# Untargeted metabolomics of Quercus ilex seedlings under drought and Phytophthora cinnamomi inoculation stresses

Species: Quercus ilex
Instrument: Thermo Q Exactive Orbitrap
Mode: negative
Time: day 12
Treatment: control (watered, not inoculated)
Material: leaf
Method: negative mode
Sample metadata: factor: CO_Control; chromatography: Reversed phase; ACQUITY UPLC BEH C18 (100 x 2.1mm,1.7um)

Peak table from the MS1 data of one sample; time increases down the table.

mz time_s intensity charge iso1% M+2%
144.923 519 2.5e6 - - -
447.260 519 9.9e5 1 31 -
353.160 519 8.8e5 1 20 -
78.959 519 2.0e6 - - -
89.024 519 1.2e6 - - -
555.244 519 1.2e6 1 31 -
695.400 520 2.4e6 1 47 15
519.223 520 1.4e6 1 31 -
115.920 520 4.8e6 - - -
131.944 520 1.7e6 - - -
763.388 520 1.2e6 1 35 15
391.306 521 6.3e6 1 21 4
535.275 521 1.3e6 1 30 -
78.959 522 2.1e6 - - -
509.332 523 8.7e5 - - -
91.004 523 3.7e6 - - -
144.923 523 2.8e6 - - -
89.024 523 1.3e6 - - -
112.982 524 3.2e6 - - -
78.959 524 2.1e6 - - -
659.394 524 1.3e6 1 42 -
78.959 525 2.1e6 - - -
89.024 525 1.2e6 - - -
549.328 525 3.3e6 1 35 -
617.315 525 1.0e6 1 40 -
955.139 525 8.7e5 1 59 25
937.181 526 3.2e6 1 57 15
645.274 526 2.3e6 1 36 9
845.169 526 8.9e5 1 36 -
89.024 526 1.3e6 - - -
91.004 527 4.0e6 - - -
243.160 528 9.8e5 1 16 -
194.082 529 1.8e6 1 12 -
575.270 529 1.2e6 1 36 -
115.920 530 5.2e6 - - -
78.959 531 2.1e6 - - -
389.291 531 5.1e6 1 24 -
144.923 531 2.9e6 - - -
99.926 531 1.1e6 - - -
114.934 531 1.3e6 - - -
